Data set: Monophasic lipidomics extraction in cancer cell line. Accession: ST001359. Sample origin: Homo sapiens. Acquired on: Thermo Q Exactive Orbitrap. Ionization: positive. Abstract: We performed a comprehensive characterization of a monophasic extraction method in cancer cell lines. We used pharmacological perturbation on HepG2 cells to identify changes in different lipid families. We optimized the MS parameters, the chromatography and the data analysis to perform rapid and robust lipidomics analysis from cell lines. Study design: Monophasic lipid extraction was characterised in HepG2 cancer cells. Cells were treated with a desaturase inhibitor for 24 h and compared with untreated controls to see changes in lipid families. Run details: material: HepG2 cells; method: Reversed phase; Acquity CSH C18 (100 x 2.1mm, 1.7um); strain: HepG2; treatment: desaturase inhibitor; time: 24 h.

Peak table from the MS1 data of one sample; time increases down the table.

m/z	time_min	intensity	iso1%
383.368	15.28	3.7e5	34
894.851	15.29	1.7e6	61
899.806	15.29	4.5e5	87
972.897	15.31	2.0e6	72
977.853	15.31	5.0e5	63
946.882	15.32	4.0e6	69
951.837	15.32	1.0e6	69
925.822	15.33	7.3e5	72
864.841	15.35	4.1e5	57
991.868	15.43	1.9e6	71
1056.991	15.43	1.4e6	76
1071.007	15.43	6.8e5	78
1007.842	15.43	3.4e5	69
1028.961	15.43	2.7e5	62
965.853	15.44	2.9e6	66
1044.991	15.44	1.1e6	74
1012.928	15.44	7.8e5	89
981.827	15.44	4.8e5	72
1085.811	15.44	2.4e5	80
1030.976	15.45	2.3e6	76
1002.944	15.45	4.0e5	69
750.713	15.46	2.3e5	54
369.352	15.46	2.5e6	30
939.837	15.47	2.0e6	64
1004.960	15.47	1.7e6	69
1018.975	15.47	7.6e5	76
955.811	15.47	3.3e5	66
908.866	15.48	1.0e6	59
913.822	15.48	2.2e5	71
952.886	15.50	2.4e5	71
474.827	15.51	2.2e5	-
1000.929	15.54	6.6e5	71
922.884	15.55	2.6e5	57
974.914	15.56	1.2e6	68
979.868	15.57	3.0e5	66
949.904	15.59	4.5e5	-
892.872	15.60	5.1e5	68
897.826	15.60	2.5e5	61
1014.945	15.65	1.4e6	77
1019.901	15.65	4.0e5	75
1085.024	15.66	3.2e5	85
993.885	15.67	8.1e5	74
1059.008	15.67	7.1e5	75
1073.024	15.67	3.0e5	74
988.930	15.68	2.8e6	71
967.869	15.70	6.6e5	69
962.914	15.71	2.4e6	68
1032.992	15.71	6.2e5	71
1047.008	15.71	2.9e5	74
936.898	15.71	3.0e5	65
980.918	15.73	1.0e6	79
369.352	15.74	2.2e6	30
954.903	15.75	1.1e6	70
1002.945	15.79	2.7e5	71
976.929	15.81	3.0e5	62
920.904	15.84	4.0e5	71
982.934	15.84	2.7e5	82
956.918	15.85	2.8e5	78
279.154	15.87	2.8e5	-
1016.961	15.90	3.9e5	72
990.945	15.91	4.9e5	73
982.934	15.97	2.5e5	69
413.267	15.99	6.8e5	-
493.410	16.45	3.1e5	-
478.390	16.48	2.1e6	-
492.406	16.48	9.5e5	-
1101.013	16.61	4.4e5	92
279.154	16.66	4.0e5	-
281.165	17.06	3.8e5	-
279.154	17.07	4.4e5	-
366.265	17.25	3.7e6	24
381.284	17.25	3.3e5	-
338.233	17.25	2.5e5	20
265.144	17.28	6.3e5	-
279.154	17.29	4.0e5	-
279.154	17.38	4.2e5	-
380.281	17.46	1.3e6	-
263.270	17.54	1.2e6	-
303.226	17.85	2.6e5	-
249.254	17.95	8.0e5	14
365.106	17.95	2.2e5	-
301.142	18.19	4.9e6	18
404.849	18.19	9.2e5	-
982.661	18.19	8.3e5	-
284.889	18.19	5.4e5	-
1102.621	18.19	5.2e5	-
524.809	18.19	4.7e5	-
764.725	18.19	4.0e5	-
644.767	18.19	3.7e5	-
884.684	18.19	3.1e5	-
638.759	18.19	2.7e5	-
786.708	18.19	2.4e5	-
1124.602	18.19	2.3e5	-
758.717	18.19	2.3e5	-
317.115	18.19	2.2e5	-
380.280	18.21	7.0e5	25
1004.643	18.22	2.8e5	-
366.265	18.23	2.0e6	24
976.648	18.23	2.4e5	-
742.743	18.25	2.0e6	1
862.703	18.25	1.2e6	-
496.808	18.25	3.3e5	-
856.688	18.26	2.9e5	-
960.679	18.28	7.6e5	-
1080.638	18.28	5.0e5	-
1178.616	18.29	4.1e5	-
840.720	18.30	8.8e5	-
1058.656	18.30	5.7e5	-
1156.634	18.30	4.7e5	-
736.729	18.30	3.4e5	-
502.826	18.31	2.9e6	-
622.784	18.31	2.8e6	-
720.762	18.31	1.3e6	-
818.738	18.31	1.2e6	-
938.697	18.31	8.4e5	-
954.665	18.31	2.4e5	-
600.803	18.31	3.5e6	1
1036.674	18.31	6.3e5	-
1134.651	18.31	4.7e5	-
404.839	18.31	3.6e5	-
518.801	18.31	2.3e5	-
698.780	18.33	1.1e6	-
916.715	18.33	8.5e5	-
1014.693	18.33	5.5e5	-
480.844	18.34	1.7e6	-
796.757	18.34	8.1e5	-
894.734	18.34	5.7e5	-
1112.670	18.34	3.7e5	-
262.907	18.34	4.0e6	-
308.092	18.34	2.0e6	10
398.841	18.34	4.3e5	-
348.071	18.35	1.2e6	11
676.798	18.37	6.1e5	-
774.775	18.37	4.7e5	-
992.711	18.37	3.6e5	-
1090.688	18.37	2.5e5	-
360.884	18.38	1.3e6	-
458.862	18.38	8.3e5	-
578.821	18.38	8.0e5	-
872.752	18.38	3.3e5	-
970.729	18.38	2.2e5	-
240.925	18.39	3.1e5	-
654.816	18.39	2.3e5	-
244.897	18.43	2.5e5	-
1140.987	18.43	2.2e5	-
338.902	18.43	3.0e5	-
556.839	18.44	3.5e5	-
482.807	18.52	2.3e5	-
308.036	18.82	4.1e5	-
240.957	18.82	3.7e5	-
265.989	18.82	3.2e5	-
327.067	18.82	2.6e5	-
